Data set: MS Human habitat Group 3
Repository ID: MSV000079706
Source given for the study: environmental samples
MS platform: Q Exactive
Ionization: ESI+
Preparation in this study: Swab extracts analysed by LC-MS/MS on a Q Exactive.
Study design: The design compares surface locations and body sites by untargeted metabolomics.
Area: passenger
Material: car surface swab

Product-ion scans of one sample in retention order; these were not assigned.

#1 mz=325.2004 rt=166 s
>33% at m/z 325.204.
8-33% at m/z 81.070, 83.050, 85.065, 89.060, 93.070, 95.050, 95.087, 97.065, 99.044, 107.087, 109.065, 111.081, 123.081, 125.096, 127.075, 133.103, 135.080, 137.060, 137.096, 149.098, 151.077, 153.091, 163.078, 163.112, 165.091, 177.091, 181.050, 211.076.
<8% at m/z 99.081, 109.101, 119.086, 121.103, 133.086, 141.093, 291.101.

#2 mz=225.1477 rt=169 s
>33% at m/z 99.044, 207.138, 225.146.
8-33% at m/z 81.070, 93.070, 95.050, 95.086, 97.065, 99.081, 105.070, 107.086, 109.065, 109.101, 119.086, 121.065, 121.101, 123.081, 125.096, 127.075, 133.101, 135.081, 137.096, 147.117, 149.096, 151.112, 161.096, 165.091, 165.128, 167.070, 167.107, 179.107, 189.091, 189.127, 207.104, 208.142, 209.154.

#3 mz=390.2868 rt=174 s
>33% at m/z 149.023.
8-33% at m/z 167.034.
<8% at m/z 85.065, 89.060, 95.086, 99.045, 107.086, 109.065, 121.101, 123.082, 125.098, 127.075, 135.080, 141.093, 149.098, 150.027, 153.091, 163.112, 165.091, 167.107, 209.157, 273.184, 291.195, 309.211, 327.217.

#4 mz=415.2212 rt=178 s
>33% at m/z 233.078.
8-33% at m/z 167.070, 234.082.
<8% at m/z 173.060, 181.049, 205.131, 387.143.

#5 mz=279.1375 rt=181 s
>33% at m/z 199.075, 211.075, 223.075, 225.091, 237.091, 261.128.
8-33% at m/z 81.070, 93.070, 95.050, 95.086, 99.045, 105.070, 107.049, 107.087, 109.065, 109.103, 111.081, 119.086, 123.080, 125.096, 131.049, 132.057, 133.065, 135.080, 149.023, 149.098, 175.112, 183.104, 186.065, 197.060, 212.079, 226.094, 233.097, 238.100, 251.106, 267.088.

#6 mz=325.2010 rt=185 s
>33% at m/z 93.070, 95.050, 95.086, 99.044, 107.086, 109.065, 119.086, 123.081, 125.096, 127.076, 135.081, 205.126, 289.184, 307.195, 325.205.
8-33% at m/z 81.070, 83.050, 85.065, 97.065, 99.082, 105.071, 109.102, 111.081, 121.065, 121.103, 137.060, 137.096, 145.101, 149.098, 153.091, 161.096, 163.114, 165.091, 183.102, 223.133, 291.200.

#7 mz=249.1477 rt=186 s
>33% at m/z 249.151.
8-33% at m/z 81.070, 85.065, 93.070, 95.050, 95.087, 99.045, 105.071, 107.087, 109.065, 109.102, 119.086, 121.065, 121.101, 123.081, 125.096, 131.087, 133.101, 135.080, 145.101, 147.081, 147.117, 149.096, 159.080, 161.096, 163.114, 171.117, 173.096, 175.112, 187.078, 189.091, 189.130, 191.107, 231.102, 231.138, 233.153.

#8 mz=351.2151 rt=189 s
>33% at m/z 81.071, 83.086, 85.065, 93.071, 95.050, 95.086, 97.065, 99.044, 101.060, 107.086, 109.066, 111.044, 111.081, 119.086, 121.101, 123.081, 125.060, 125.096, 127.077, 129.055, 133.101, 135.081, 145.101, 147.119, 149.098, 153.091, 165.093, 167.107, 183.102, 195.101, 211.136, 217.110, 251.125, 293.177, 333.211, 335.189.

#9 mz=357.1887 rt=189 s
>33% at m/z 357.188.
8-33% at m/z 89.061, 137.062, 151.041.
<8% at m/z 81.071, 93.072, 95.051, 95.087, 97.067, 99.046, 103.077, 107.087, 109.067, 111.082, 119.087, 121.103, 123.082, 125.098, 127.077, 133.088, 135.083, 137.098, 145.125, 151.078, 153.093, 161.062, 165.094, 167.109, 181.050, 183.102, 195.105, 209.121, 257.038, 277.185, 295.196, 339.238.

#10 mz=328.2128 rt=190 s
>33% at m/z 81.071, 83.050, 85.066, 93.070, 95.051, 95.086, 97.065, 99.045, 107.086, 109.066, 109.103, 111.081, 119.087, 121.101, 123.082, 125.060, 125.096, 127.077, 127.112, 135.081, 137.060, 137.096, 141.093, 149.096, 153.091, 155.109, 163.078, 163.112, 165.093, 183.102, 198.113, 265.144.
8-33% at m/z 99.081, 133.103, 145.103, 167.106.

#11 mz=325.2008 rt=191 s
>33% at m/z 81.070, 83.051, 85.065, 93.070, 95.050, 95.086, 97.065, 99.044, 99.081, 107.086, 109.065, 109.101, 119.087, 121.066, 121.103, 123.082, 125.096, 133.067, 133.103, 135.080, 137.060, 137.096, 151.077, 153.091, 163.075, 163.112, 165.093, 181.049, 251.162, 289.185, 307.195, 325.205.
8-33% at m/z 111.081, 127.075, 127.112, 149.096.

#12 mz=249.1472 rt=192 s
>33% at m/z 249.151.
8-33% at m/z 81.071, 85.065, 93.070, 95.050, 95.086, 97.065, 99.045, 105.070, 107.086, 109.066, 109.102, 119.086, 121.065, 121.102, 123.081, 125.096, 131.086, 133.101, 135.082, 145.103, 147.119, 149.096, 157.101, 159.080, 163.112, 173.099, 173.133, 175.114, 187.076, 189.091, 189.130, 191.106, 231.142, 233.081, 233.154.

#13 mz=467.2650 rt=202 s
>33% at m/z 467.261.
8-33% at m/z 89.060, 99.045, 125.096, 265.141, 351.178, 449.251.
<8% at m/z 81.071, 85.066, 93.071, 95.050, 95.086, 97.065, 107.086, 109.066, 111.082, 123.045, 123.081, 125.060, 127.076, 133.086, 135.081, 141.093, 149.098, 151.077, 165.090, 167.109, 223.134, 251.125, 309.166, 315.120, 325.162, 365.193, 391.208, 409.218, 450.262.

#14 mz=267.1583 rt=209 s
>33% at m/z 81.070, 85.065, 93.070, 95.050, 95.086, 97.065, 99.044, 99.081, 101.060, 105.070, 107.086, 109.066, 109.103, 111.081, 119.086, 121.101, 123.081, 125.096, 133.101, 135.081, 145.101, 149.096, 163.112, 167.106, 181.122, 189.127, 191.106, 209.117, 231.138, 249.148, 267.162.
8-33% at m/z 127.076, 139.077, 151.112, 207.138, 233.154.

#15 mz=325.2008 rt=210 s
>33% at m/z 81.070, 83.050, 86.097, 91.055, 93.070, 95.051, 95.086, 97.065, 99.045, 99.082, 107.086, 109.065, 109.102, 111.081, 119.086, 121.101, 123.081, 125.096, 127.077, 135.081, 137.060, 149.096, 153.091, 155.109, 163.112, 165.091, 183.101, 289.185, 307.195, 325.204.
8-33% at m/z 127.113, 133.101, 137.098, 145.101, 151.075, 151.112.

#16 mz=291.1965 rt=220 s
>33% at m/z 81.070, 93.070, 95.086, 99.045, 105.071, 107.086, 109.065, 119.086, 123.081, 125.096, 135.082, 145.101, 147.119, 149.098, 151.112, 163.112, 205.125, 273.189, 275.205, 291.200.
8-33% at m/z 95.050, 99.081, 109.103, 111.081, 121.103, 127.112, 133.101, 137.096, 147.082, 155.107, 159.119, 161.098, 165.091, 171.119, 245.117, 275.168.

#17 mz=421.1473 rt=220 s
>33% at m/z 421.146.
<8% at m/z 81.071, 83.050, 85.066, 89.060, 93.071, 95.051, 95.086, 97.066, 99.044, 99.082, 105.071, 107.087, 109.066, 109.103, 111.082, 119.086, 121.066, 121.101, 123.044, 123.081, 125.098, 127.077, 133.101, 135.082, 137.060, 139.113, 149.098, 153.091, 155.109, 159.119, 163.114, 165.093, 167.072, 167.109, 229.143.

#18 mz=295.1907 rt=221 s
>33% at m/z 81.070, 83.050, 85.065, 93.070, 95.050, 95.086, 99.045, 99.081, 105.071, 107.049, 107.086, 109.065, 109.102, 111.081, 119.087, 121.101, 123.081, 125.060, 125.096, 127.076, 127.113, 133.065, 133.101, 135.044, 135.081, 137.060, 145.101, 149.098, 151.112, 153.091, 163.112, 167.107, 209.117, 225.091, 277.184, 295.194.

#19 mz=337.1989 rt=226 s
>33% at m/z 337.198.
<8% at m/z 81.071, 83.050, 85.066, 93.070, 95.050, 95.087, 97.065, 99.045, 99.082, 107.086, 109.065, 109.101, 111.082, 119.086, 121.103, 123.082, 123.117, 125.096, 133.101, 135.081, 137.060, 143.118, 145.103, 149.096, 151.077, 151.114, 153.093, 155.106, 163.076, 165.093, 167.107, 253.016, 303.164, 307.096, 319.195.

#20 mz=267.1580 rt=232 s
>33% at m/z 267.156.
8-33% at m/z 81.070, 85.065, 93.070, 95.050, 95.086, 97.065, 99.044, 99.081, 107.086, 109.066, 109.103, 119.086, 121.101, 123.081, 125.060, 125.098, 133.103, 135.082, 139.112, 145.101, 147.117, 149.096, 167.106, 191.107, 209.117, 231.138, 233.153, 249.148, 249.185.
<8% at m/z 105.071, 111.081, 149.135, 151.112, 183.102, 251.164.

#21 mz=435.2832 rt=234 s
>33% at m/z 435.279.
<8% at m/z 81.070, 89.060, 93.070, 95.050, 95.086, 97.065, 99.044, 105.070, 107.086, 109.065, 109.101, 111.081, 121.065, 123.081, 125.096, 133.101, 135.080, 145.103, 149.059, 149.096, 153.091, 165.091, 167.070, 167.107, 177.055, 181.050, 181.086, 183.102, 209.080, 213.114, 227.130, 293.140, 377.230, 401.218, 417.269.

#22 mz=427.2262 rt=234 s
>33% at m/z 427.229.
8-33% at m/z 79.055, 81.071, 83.050, 83.087, 89.061, 93.070, 95.050, 95.086, 97.065, 97.103, 99.046, 107.086, 109.066, 109.101, 111.081, 119.086, 121.101, 123.044, 123.082, 125.096, 127.077, 133.101, 135.080, 137.096, 143.120, 149.096, 153.091, 163.111, 165.091, 167.107, 189.115, 205.125, 209.120, 223.136, 275.132.

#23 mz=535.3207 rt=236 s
>33% at m/z 535.328.
8-33% at m/z 89.060.
<8% at m/z 81.070, 85.066, 87.045, 93.070, 95.049, 95.086, 97.066, 97.102, 99.044, 105.071, 107.086, 109.065, 109.101, 119.086, 121.101, 123.081, 125.096, 133.086, 133.101, 135.080, 137.059, 137.097, 143.108, 145.102, 149.097, 163.076, 163.111, 227.127, 251.126, 309.168, 335.182, 419.244, 477.289, 517.322.

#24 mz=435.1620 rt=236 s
>33% at m/z 435.164.
<8% at m/z 81.070, 89.060, 93.070, 95.050, 95.087, 97.065, 99.044, 107.086, 109.066, 109.102, 111.044, 111.081, 121.066, 121.101, 123.081, 125.098, 127.075, 135.082, 145.103, 149.060, 149.096, 153.093, 165.093, 167.070, 167.109, 175.114, 177.055, 181.052, 183.104, 209.080, 215.128, 293.136, 377.232, 401.218, 417.269.

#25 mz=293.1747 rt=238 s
>33% at m/z 81.070, 93.070, 95.086, 99.046, 99.081, 107.086, 109.066, 123.081, 133.101, 147.117, 149.096, 275.205, 293.178.
8-33% at m/z 91.055, 95.050, 97.065, 105.070, 109.103, 119.087, 121.101, 125.060, 125.096, 127.112, 131.086, 135.080, 135.117, 137.098, 145.101, 151.112, 153.091, 155.109, 159.117, 163.114, 165.091, 235.136, 275.168.

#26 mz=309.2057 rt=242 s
>33% at m/z 81.071, 83.050, 85.065, 93.070, 95.050, 95.086, 97.065, 99.045, 99.081, 105.070, 107.087, 109.065, 109.101, 119.086, 121.101, 123.081, 125.060, 125.098, 127.076, 127.112, 133.103, 135.081, 137.096, 147.119, 149.098, 151.112, 153.093, 155.109, 163.112, 165.093, 273.189, 275.205, 291.200, 293.179, 293.215, 309.210.

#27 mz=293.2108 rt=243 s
>33% at m/z 81.070, 93.070, 95.050, 95.086, 97.065, 99.044, 99.081, 105.071, 107.086, 109.065, 109.101, 111.081, 119.086, 121.101, 123.081, 125.060, 125.096, 127.075, 127.112, 131.087, 133.101, 135.082, 137.096, 145.101, 147.117, 149.096, 151.112, 153.091, 155.107, 159.119, 163.112, 209.117, 275.168, 275.205, 277.184, 277.221.

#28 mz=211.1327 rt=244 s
>33% at m/z 81.034, 81.070, 83.050, 83.086, 85.065, 91.056, 93.070, 95.050, 95.087, 99.044, 105.034, 105.070, 107.086, 111.081, 119.086, 133.101, 147.117, 149.060, 153.091, 175.112, 193.122, 211.136.
8-33% at m/z 79.055, 101.060, 109.066, 109.103, 113.061, 121.101, 131.086, 135.082, 135.119, 149.098, 150.063, 151.112, 157.103, 167.107.

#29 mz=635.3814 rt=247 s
>33% at m/z 635.378.
8-33% at m/z 81.071, 83.087, 87.046, 89.061, 93.072, 95.051, 95.087, 97.066, 97.103, 99.046, 107.086, 109.103, 111.082, 121.103, 123.082, 125.098, 133.088, 133.103, 149.098, 151.077, 167.072, 189.115, 213.116, 227.132, 245.143, 251.130, 309.173, 419.249.
<8% at m/z 109.067, 139.077, 141.093, 165.094, 175.099, 191.110, 577.347.

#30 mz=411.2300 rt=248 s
>33% at m/z 411.235.
8-33% at m/z 81.070, 83.051, 85.066, 89.060, 93.070, 95.050, 95.086, 97.065, 97.102, 99.044, 99.081, 107.086, 109.066, 109.101, 111.081, 119.086, 121.101, 123.081, 125.060, 125.096, 127.076, 127.112, 133.101, 135.080, 147.117, 149.096, 153.093, 155.107, 163.112, 165.091, 165.127, 183.102, 189.130, 205.126, 223.132.

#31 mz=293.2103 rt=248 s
>33% at m/z 81.070, 85.065, 93.070, 95.050, 95.086, 99.044, 99.081, 105.070, 107.086, 109.065, 109.101, 111.081, 119.087, 121.103, 123.081, 125.096, 127.112, 133.101, 135.080, 135.119, 137.098, 147.117, 149.096, 151.112, 155.107, 159.119, 163.112, 165.127, 175.148, 193.162, 275.205, 277.185, 277.221.
8-33% at m/z 131.085, 189.130, 275.169.

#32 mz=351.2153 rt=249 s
>33% at m/z 351.214.
<8% at m/z 79.056, 81.070, 83.050, 85.065, 93.070, 95.050, 95.086, 97.066, 99.045, 99.082, 101.061, 105.071, 107.086, 109.065, 109.102, 111.082, 119.087, 121.101, 123.081, 125.098, 127.113, 133.101, 135.081, 137.096, 141.093, 145.103, 149.096, 151.114, 153.091, 159.119, 163.112, 165.091, 167.107, 183.104, 333.208.

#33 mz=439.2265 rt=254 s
>33% at m/z 81.071, 83.050, 83.086, 89.060, 93.070, 95.050, 95.086, 97.066, 97.102, 99.044, 105.071, 107.086, 109.065, 109.103, 111.081, 119.086, 121.101, 123.081, 125.096, 127.076, 131.087, 133.103, 135.082, 135.117, 137.096, 149.096, 151.112, 152.145, 153.091, 163.112, 165.093, 189.114, 211.094, 213.115, 227.131.
8-33% at m/z 79.056.

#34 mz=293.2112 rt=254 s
>33% at m/z 81.070, 93.070, 95.050, 95.087, 99.081, 105.070, 107.086, 109.101, 119.086, 121.101, 123.081, 127.112, 133.101, 147.117, 149.096, 151.112, 165.127, 177.055, 275.200, 277.148.
8-33% at m/z 79.055, 91.055, 97.065, 99.045, 109.065, 125.096, 131.086, 135.081, 135.117, 137.096, 145.103, 155.107, 159.119, 276.208, 277.184, 277.220.

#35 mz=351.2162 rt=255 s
>33% at m/z 351.214.
8-33% at m/z 81.071, 85.065, 93.071, 95.050, 95.086, 99.044, 99.081, 107.086, 109.065, 109.101, 111.081, 119.087, 121.103, 123.081, 125.098, 133.103, 135.081, 149.096, 333.212.
<8% at m/z 97.065, 101.061, 105.070, 125.060, 135.119, 137.098, 139.077, 145.101, 147.119, 151.114, 159.119, 163.112, 165.091, 167.109, 175.114, 205.122.

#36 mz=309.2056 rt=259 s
>33% at m/z 81.070, 93.070, 95.086, 99.044, 99.081, 105.070, 107.086, 109.065, 109.102, 119.086, 121.101, 123.081, 125.098, 193.122, 291.200, 309.210.
8-33% at m/z 85.065, 95.050, 107.049, 111.081, 127.112, 133.067, 133.103, 135.081, 137.060, 137.096, 147.119, 149.096, 153.091, 162.067, 163.112, 165.093, 205.126, 273.189, 275.205, 293.215.

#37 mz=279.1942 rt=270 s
>33% at m/z 81.070, 93.070, 95.086, 99.044, 99.081, 105.070, 107.086, 109.066, 109.101, 121.101, 149.023, 151.112.
8-33% at m/z 79.056, 83.086, 91.055, 95.051, 111.081, 117.070, 119.087, 123.081, 123.119, 131.087, 133.101, 135.080, 135.117, 137.098, 145.101, 147.117, 149.098, 151.075, 153.093, 159.117, 163.112, 193.089, 261.184, 263.164.

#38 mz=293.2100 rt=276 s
>33% at m/z 81.071, 93.070, 95.050, 95.086, 105.070, 107.050, 107.086, 109.101, 119.086, 121.101, 125.098, 133.101, 147.117, 149.096, 151.112, 195.102, 275.200.
8-33% at m/z 79.055, 83.086, 91.055, 97.102, 99.044, 99.081, 109.066, 111.081, 123.081, 135.080, 135.119, 137.098, 145.103, 159.117, 163.111, 179.107, 276.204, 277.184, 277.220.

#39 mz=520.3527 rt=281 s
>33% at m/z 81.070, 83.051, 83.087, 89.060, 93.070, 95.050, 95.086, 97.065, 99.044, 101.060, 107.086, 109.065, 109.101, 111.046, 111.082, 119.087, 121.103, 123.081, 125.098, 129.056, 133.086, 133.103, 135.081, 147.119, 149.098, 165.091, 167.109, 189.114.
8-33% at m/z 85.066, 105.072, 127.077, 137.098, 145.103, 157.103, 229.147, 447.355.

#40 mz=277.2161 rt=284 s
>33% at m/z 79.055, 81.070, 91.055, 93.070, 95.086, 99.081, 105.070, 107.086, 109.065, 109.101, 117.070, 119.086, 121.103, 133.103, 135.117, 145.103, 149.023, 149.096, 149.133, 151.112, 233.133, 235.169.
8-33% at m/z 83.050, 111.082, 123.082, 123.118, 125.096, 131.087, 135.081, 137.098, 139.113, 147.117, 159.117, 163.114, 179.106, 261.190.
